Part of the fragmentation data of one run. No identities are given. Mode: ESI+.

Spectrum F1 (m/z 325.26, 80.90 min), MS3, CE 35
    123.074  4
    128.797  4
    130.964  6
    134.826  3
    145.013  4
    149.081  3
    151.153  3
    159.041  5
    165.367  6
    169.059  3
    171.148  14
    172.737  5
    180.975  6
    185.007  4
    199.014  6
    227.119  3
    229.298  4
    239.354  3
    247.261  21
    255.434  4
    278.384  2
    279.235  3
    281.487  4
    283.261  4
    289.298  3
    307.298  100

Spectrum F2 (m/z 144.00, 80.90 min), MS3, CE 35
    125.907  100

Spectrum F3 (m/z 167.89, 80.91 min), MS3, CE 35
    107.967  17
    109.965  73
    125.956  100
    126.932  83
    140.059  20
    149.932  47

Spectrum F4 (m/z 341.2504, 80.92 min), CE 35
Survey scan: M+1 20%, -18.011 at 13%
    134.962  3
    146.966  2
    189.114  2
    217.086  4
    247.212  5
    305.138  2
    323.241  100

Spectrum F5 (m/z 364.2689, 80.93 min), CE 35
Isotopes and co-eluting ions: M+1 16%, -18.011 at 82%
    108.980  11
    121.023  10
    122.924  13
    133.065  29
    137.027  13
    140.899  35
    150.941  23
    177.192  19
    201.057  10
    219.092  24
    237.186  44
    259.278  15
    265.158  10
    279.085  13
    288.309  13
    295.081  13
    297.165  12
    304.759  43
    305.369  11
    312.847  11
    314.969  35
    318.857  11
    328.296  14
    329.183  13
    332.963  16
    340.422  26
    346.033  99
    347.196  100

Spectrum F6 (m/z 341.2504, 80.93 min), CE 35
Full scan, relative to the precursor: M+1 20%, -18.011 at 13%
    253.038  3
    307.246  6
    325.249  100

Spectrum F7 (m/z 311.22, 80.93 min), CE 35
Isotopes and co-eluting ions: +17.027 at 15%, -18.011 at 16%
    129.110  2
    168.873  4
    251.217  3
    253.138  5
    255.180  2
    267.079  2
    275.085  14
    293.158  100

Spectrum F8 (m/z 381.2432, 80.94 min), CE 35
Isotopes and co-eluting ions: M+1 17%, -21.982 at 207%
    147.176  2
    251.116  3
    253.120  4
    254.027  4
    263.305  2
    269.049  6
    272.915  5
    277.159  3
    281.023  8
    291.209  3
    307.259  3
    319.214  3
    335.286  6
    346.223  5
    363.312  100
    364.221  4

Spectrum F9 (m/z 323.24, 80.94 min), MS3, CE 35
    107.264  5
    133.049  7
    142.845  7
    149.069  21
    158.920  4
    163.005  10
    169.138  29
    181.055  3
    183.109  29
    185.301  4
    189.340  6
    193.293  10
    194.931  8
    197.218  5
    211.288  6
    217.094  18
    221.254  4
    227.114  6
    241.367  5
    245.224  12
    247.093  28
    263.086  14
    267.443  5
    277.670  6
    281.289  9
    287.295  9
    305.302  100
    319.413  5

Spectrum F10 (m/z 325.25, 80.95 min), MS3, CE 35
    111.069  6
    116.926  3
    135.157  7
    136.354  5
    151.082  2
    159.072  4
    167.222  3
    169.210  7
    171.039  6
    183.206  7
    185.075  21
    194.929  2
    206.762  2
    209.086  5
    211.023  3
    229.239  5
    237.089  2
    243.210  8
    244.932  3
    247.192  14
    249.398  4
    257.399  3
    283.520  2
    289.085  3
    307.274  100
    320.885  4

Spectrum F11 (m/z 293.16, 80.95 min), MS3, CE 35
    120.949  11
    123.168  4
    131.085  8
    139.060  2
    147.040  2
    150.987  7
    153.327  4
    155.184  4
    161.212  12
    163.128  5
    171.078  3
    193.096  3
    195.033  13
    197.339  3
    207.020  3
    209.243  14
    215.170  4
    217.000  4
    219.167  6
    221.306  5
    223.331  5
    233.142  12
    235.125  29
    237.330  5
    247.306  5
    249.237  2
    251.126  35
    275.274  100

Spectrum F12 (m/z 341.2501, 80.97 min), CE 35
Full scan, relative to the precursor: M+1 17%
    135.086  2
    175.023  2
    247.245  4
    305.321  2
    323.366  100

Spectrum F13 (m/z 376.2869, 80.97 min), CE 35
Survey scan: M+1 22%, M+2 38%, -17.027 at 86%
    125.960  2
    167.173  4
    168.938  4
    185.009  5
    197.163  3
    199.068  11
    239.057  4
    242.820  6
    252.280  3
    253.198  3
    286.967  5
    291.346  7
    297.306  9
    301.051  5
    314.158  2
    317.019  4
    325.321  6
    327.077  18
    341.271  60
    344.813  8
    357.392  3
    358.800  100

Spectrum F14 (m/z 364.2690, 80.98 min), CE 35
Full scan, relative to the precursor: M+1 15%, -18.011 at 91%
    113.058  11
    125.090  28
    138.921  16
    141.006  22
    146.913  16
    184.928  22
    191.238  10
    207.190  19
    223.213  15
    235.219  26
    245.000  12
    274.072  26
    276.938  36
    292.127  12
    295.275  18
    301.100  13
    302.323  18
    305.076  75
    314.995  23
    318.059  13
    318.853  27
    319.813  23
    327.997  17
    328.965  30
    332.754  22
    334.155  11
    346.158  100
    347.262  82

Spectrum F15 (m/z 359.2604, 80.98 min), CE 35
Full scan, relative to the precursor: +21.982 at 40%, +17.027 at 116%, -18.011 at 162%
    132.958  2
    135.077  6
    191.125  3
    211.821  6
    233.215  6
    251.179  23
    315.324  5
    322.840  9
    341.353  100

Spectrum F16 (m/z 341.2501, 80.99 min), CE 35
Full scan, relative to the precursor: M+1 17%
    307.249  6
    312.154  2
    325.203  100

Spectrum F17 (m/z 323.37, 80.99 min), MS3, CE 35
    102.922  8
    104.935  9
    107.076  10
    116.837  6
    120.953  11
    135.056  4
    149.062  7
    155.021  19
    163.037  5
    164.927  10
    169.219  11
    178.811  5
    181.027  4
    183.072  11
    185.038  13
    197.016  12
    199.047  6
    235.354  5
    245.255  36
    247.162  61
    248.949  14
    253.267  8
    261.283  4
    279.204  8
    281.299  22
    287.151  6
    295.432  18
    305.266  100

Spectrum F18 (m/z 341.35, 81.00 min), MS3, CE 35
    145.067  6
    148.944  6
    151.404  2
    173.073  3
    186.978  5
    192.989  3
    205.304  2
    225.242  2
    229.085  3
    233.312  14
    241.529  4
    247.316  19
    251.297  15
    255.119  2
    271.138  3
    284.283  4
    285.234  3
    295.290  3
    323.242  100

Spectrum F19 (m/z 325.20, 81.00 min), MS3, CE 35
    95.010  4
    110.847  2
    121.027  8
    122.832  4
    130.912  2
    135.074  7
    157.168  4
    168.857  4
    170.998  3
    173.225  9
    181.303  3
    184.982  3
    199.024  7
    211.129  4
    214.574  3
    229.193  4
    239.007  2
    240.986  3
    243.020  2
    247.345  25
    249.441  2
    283.299  4
    307.304  100

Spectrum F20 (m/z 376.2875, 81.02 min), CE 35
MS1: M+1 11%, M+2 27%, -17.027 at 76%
    111.064  2
    113.092  2
    156.919  2
    182.015  3
    201.054  2
    206.945  3
    211.003  6
    257.226  4
    268.783  3
    288.904  3
    298.163  4
    309.003  4
    324.786  3
    327.338  4
    334.748  5
    339.163  9
    340.196  6
    341.177  100
    358.976  71
    366.806  8

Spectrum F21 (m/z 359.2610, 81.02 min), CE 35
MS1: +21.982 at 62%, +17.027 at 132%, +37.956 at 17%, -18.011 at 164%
    211.013  4
    237.259  2
    251.248  7
    265.195  6
    269.881  3
    295.018  4
    310.116  4
    315.245  4
    323.268  5
    341.219  100

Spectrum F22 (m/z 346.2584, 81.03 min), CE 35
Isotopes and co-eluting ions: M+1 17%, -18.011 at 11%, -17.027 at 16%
    145.893  5
    151.069  7
    157.092  5
    158.865  5
    164.966  5
    171.065  5
    173.070  5
    180.984  6
    183.126  8
    196.916  16
    198.114  5
    211.107  11
    223.078  13
    235.086  28
    237.083  7
    239.001  8
    250.303  6
    253.264  7
    261.101  6
    265.289  16
    278.763  6
    293.275  36
    297.059  21
    311.238  15
    315.036  21
    328.157  100
    328.937  69
    337.028  10

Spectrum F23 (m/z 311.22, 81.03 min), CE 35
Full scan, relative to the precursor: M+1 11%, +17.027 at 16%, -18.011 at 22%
    139.137  2
    203.153  2
    210.958  3
    235.215  2
    251.251  3
    269.063  4
    275.237  28
    293.145  100
    302.835  3

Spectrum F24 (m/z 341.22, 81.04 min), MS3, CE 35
    107.146  9
    121.088  7
    123.001  6
    134.781  8
    148.816  2
    163.217  4
    168.591  5
    173.185  8
    181.424  4
    187.239  7
    201.889  4
    205.132  3
    211.249  4
    219.230  4
    223.142  3
    233.332  16
    245.312  6
    247.316  25
    251.410  48
    257.257  4
    273.233  6
    277.032  13
    294.386  6
    299.320  21
    323.174  100

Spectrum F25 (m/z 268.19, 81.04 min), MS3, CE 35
    212.148  100
    252.102  3

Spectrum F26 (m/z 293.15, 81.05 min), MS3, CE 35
    97.018  15
    99.042  4
    122.965  4
    138.827  4
    151.028  9
    153.051  11
    155.079  7
    165.074  7
    175.292  7
    178.949  7
    182.859  9
    193.242  9
    197.336  6
    203.270  11
    207.292  28
    211.281  6
    215.097  16
    219.020  11
    229.276  18
    230.860  15
    234.668  7
    235.303  47
    239.375  9
    247.335  13
    249.262  12
    251.248  10
    265.148  17
    275.264  100

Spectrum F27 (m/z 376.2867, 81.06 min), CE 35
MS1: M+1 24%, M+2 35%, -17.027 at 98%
    114.917  5
    119.052  3
    140.887  4
    169.099  3
    180.881  5
    189.200  5
    235.145  3
    237.171  11
    238.150  5
    243.210  3
    248.187  5
    262.172  5
    276.102  7
    277.159  6
    280.127  13
    282.289  3
    285.193  3
    291.189  13
    313.228  2
    327.100  28
    341.300  100
    344.188  5
    345.171  16
    347.965  5
    352.664  3
    358.211  21
    359.150  41
    367.178  17

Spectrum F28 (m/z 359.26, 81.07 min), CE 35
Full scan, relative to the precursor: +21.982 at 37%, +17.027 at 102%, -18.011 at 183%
    251.186  26
    265.257  8
    269.167  2
    323.159  10
    340.711  37
    341.406  100
    342.317  3

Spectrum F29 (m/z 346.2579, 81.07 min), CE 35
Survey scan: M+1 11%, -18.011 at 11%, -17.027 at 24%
    151.127  8
    153.002  5
    154.872  8
    166.953  6
    169.971  14
    173.007  8
    182.987  13
    193.178  7
    197.219  9
    223.166  7
    234.870  16
    239.143  9
    251.181  17
    253.198  7
    255.219  7
    257.224  5
    265.148  22
    275.257  37
    279.245  7
    291.335  11
    293.294  27
    297.211  24
    309.914  7
    310.812  15
    315.082  29
    327.343  14
    328.288  100
    329.140  80

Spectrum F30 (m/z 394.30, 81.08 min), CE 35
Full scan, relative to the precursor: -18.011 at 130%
    146.991  6
    170.049  49
    229.290  10
    236.070  16
    257.051  7
    259.006  22
    278.094  9
    281.120  44
    316.129  8
    326.709  9
    336.356  26
    341.351  100
    342.178  75
    375.996  47
    377.311  73

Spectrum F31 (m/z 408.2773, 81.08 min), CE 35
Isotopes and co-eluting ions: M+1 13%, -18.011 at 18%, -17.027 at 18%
    156.968  5
    185.170  16
    190.060  7
    197.848  6
    201.125  7
    213.104  6
    226.984  14
    232.888  11
    239.068  16
    265.097  11
    285.037  8
    323.315  19
    342.147  4
    346.874  6
    355.071  8
    358.945  36
    362.396  6
    363.140  10
    365.096  8
    366.885  4
    371.670  8
    373.291  8
    377.285  5
    380.152  9
    382.782  6
    390.223  100
    391.191  35
    400.083  17

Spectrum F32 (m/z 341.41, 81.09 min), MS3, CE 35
    87.087  4
    105.226  7
    109.000  2
    111.101  4
    119.032  4
    121.116  4
    134.988  8
    145.097  3
    149.161  10
    152.461  2
    173.026  3
    178.933  5
    200.925  6
    204.610  4
    233.228  15
    241.206  6
    243.121  2
    251.340  23
    267.467  4
    269.156  8
    281.148  2
    287.438  4
    299.449  4
    305.251  2
    323.348  100

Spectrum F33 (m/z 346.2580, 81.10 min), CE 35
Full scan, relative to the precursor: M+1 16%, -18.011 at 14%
    109.054  6
    141.072  5
    145.115  7
    151.077  10
    153.944  6
    154.970  7
    168.874  6
    183.036  13
    197.050  12
    199.181  19
    201.004  15
    203.193  5
    205.193  10
    211.093  13
    217.212  9
    224.905  6
    237.106  7
    252.247  10
    279.315  24
    293.193  44
    297.169  36
    299.266  5
    305.047  18
    311.270  10
    318.310  6
    326.354  5
    328.226  100
    328.989  27

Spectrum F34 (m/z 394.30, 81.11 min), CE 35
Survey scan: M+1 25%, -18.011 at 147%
    145.133  7
    185.036  5
    197.221  17
    202.218  4
    203.978  5
    206.967  32
    235.214  4
    255.301  10
    273.117  3
    281.036  8
    285.310  13
    326.119  9
    326.990  23
    334.239  13
    336.150  3
    341.372  100
    345.306  35
    350.318  6
    358.392  13
    363.114  10
    363.885  5
    376.268  79
    377.232  65

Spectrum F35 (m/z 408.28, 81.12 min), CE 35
    135.178  9
    137.132  8
    138.851  14
    142.813  16
    148.189  9
    182.977  23
    225.259  13
    241.012  8
    264.988  12
    271.118  14
    281.249  38
    286.932  12
    323.362  60
    329.103  8
    337.289  16
    339.225  9
    341.134  50
    342.915  15
    349.244  8
    351.360  7
    358.918  15
    362.324  14
    371.882  11
    373.085  18
    377.180  12
    390.152  100
    391.155  52
    399.081  41

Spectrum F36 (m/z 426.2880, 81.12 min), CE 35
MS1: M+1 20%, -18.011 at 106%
    135.156  8
    136.992  4
    172.013  7
    177.177  11
    215.020  9
    247.849  4
    309.134  4
    333.192  5
    334.705  8
    336.291  8
    339.293  8
    341.260  9
    350.936  14
    373.352  12
    374.990  7
    377.269  4
    380.162  26
    381.851  12
    384.890  4
    390.481  37
    391.341  9
    394.174  7
    394.902  5
    408.293  100
    409.361  31
    410.316  3
    411.349  8
    417.691  8

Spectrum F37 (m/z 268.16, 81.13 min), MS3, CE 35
    184.123  2
    212.065  100
    252.256  8

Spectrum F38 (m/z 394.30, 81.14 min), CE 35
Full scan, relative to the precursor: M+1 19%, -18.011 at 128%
    129.055  7
    134.954  6
    189.963  6
    203.013  25
    227.097  10
    235.070  6
    238.925  8
    269.830  8
    271.265  10
    278.268  5
    292.046  9
    294.073  13
    296.198  5
    312.327  6
    322.285  12
    334.250  11
    341.332  100
    342.930  11
    345.107  13
    348.103  5
    353.252  8
    356.392  36
    359.266  24
    363.189  19
    365.280  17
    376.166  77
    377.400  41
    385.361  36

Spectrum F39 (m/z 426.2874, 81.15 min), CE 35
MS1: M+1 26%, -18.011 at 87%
    137.010  6
    154.998  7
    158.882  8
    172.870  3
    196.928  2
    218.003  3
    280.090  2
    281.189  3
    292.319  4
    317.180  6
    331.253  3
    338.199  4
    339.208  15
    355.301  10
    362.968  10
    372.850  2
    385.249  4
    390.233  4
    391.069  2
    408.205  100
    409.472  7
    411.447  3

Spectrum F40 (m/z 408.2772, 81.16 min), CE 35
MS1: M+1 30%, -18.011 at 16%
    137.090  11
    194.147  8
    204.146  6
    213.026  25
    214.947  11
    228.999  6
    231.271  17
    241.136  18
    243.134  20
    257.277  11
    267.262  6
    273.302  23
    295.982  10
    323.294  56
    324.139  8
    337.222  14
    341.312  70
    354.370  6
    355.312  15
    357.127  9
    359.098  20
    362.356  13
    372.742  48
    373.420  11
    377.460  16
    381.291  9
    390.235  100
    391.040  48

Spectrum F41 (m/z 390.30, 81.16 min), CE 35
    341.280  100
    355.254  7
    358.887  11
    372.303  4
    373.247  3

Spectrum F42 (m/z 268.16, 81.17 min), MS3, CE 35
    212.151  100
    252.179  7

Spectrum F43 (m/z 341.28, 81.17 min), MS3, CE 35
    135.101  2
    203.188  3
    231.186  4
    247.249  6
    305.456  5
    323.250  100

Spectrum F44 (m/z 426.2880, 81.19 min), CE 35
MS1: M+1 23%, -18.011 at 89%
    172.842  7
    214.951  20
    336.254  15
    357.400  17
    362.367  6
    365.178  37
    380.288  22
    381.184  12
    391.149  13
    398.424  25
    404.970  100
    408.135  83
    409.121  20

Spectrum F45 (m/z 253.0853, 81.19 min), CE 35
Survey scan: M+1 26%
    82.871  5
    84.904  6
    102.947  2
    109.089  6
    128.837  2
    133.026  7
    141.027  3
    148.984  2
    150.956  47
    151.968  8
    169.039  8
    179.202  2
    183.108  13
    193.105  11
    195.129  12
    197.067  9
    199.207  13
    207.049  4
    210.967  16
    212.117  6
    217.193  17
    223.136  9
    225.164  12
    232.000  15
    233.204  9
    235.110  100
    237.963  10

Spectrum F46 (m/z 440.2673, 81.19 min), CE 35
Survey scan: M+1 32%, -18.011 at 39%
    133.036  10
    144.966  17
    181.102  6
    245.288  13
    293.312  6
    315.306  7
    326.228  24
    353.384  33
    392.374  21
    393.781  6
    404.336  11
    421.909  100
    422.891  10

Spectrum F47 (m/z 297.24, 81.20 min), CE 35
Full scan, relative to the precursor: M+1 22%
    181.000  8
    183.213  4
    191.236  6
    196.856  4
    225.198  6
    239.058  4
    243.098  18
    257.178  2
    261.240  16
    279.179  100

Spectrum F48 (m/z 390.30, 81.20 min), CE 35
    340.260  3
    341.255  100
    355.159  4
    359.048  13
    373.281  3

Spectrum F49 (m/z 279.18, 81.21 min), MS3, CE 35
    135.260  16
    137.235  6
    155.238  15
    163.430  17
    168.954  8
    171.195  38
    175.258  25
    179.086  7
    193.256  11
    195.079  13
    203.209  22
    217.076  10
    218.931  7
    221.017  100
    233.321  40
    237.049  12
    243.261  10
    261.349  92

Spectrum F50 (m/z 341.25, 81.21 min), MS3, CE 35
    135.219  5
    149.146  2
    227.362  2
    247.196  6
    305.412  2
    323.304  100

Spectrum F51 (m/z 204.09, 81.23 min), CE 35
    96.965  6
    114.044  61
    122.075  4
    125.968  41
    126.871  4
    137.924  43
    143.967  73
    144.911  8
    149.981  3
    155.922  8
    162.163  12
    167.976  100
    186.034  35
    186.775  3

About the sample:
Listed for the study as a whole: food metagenome, blank sample
Acquired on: LTQ-FT (Thermo Fisher Scientific)
Sample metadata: organism: food metagenome; food: Lactic acid bacteria beverages
Data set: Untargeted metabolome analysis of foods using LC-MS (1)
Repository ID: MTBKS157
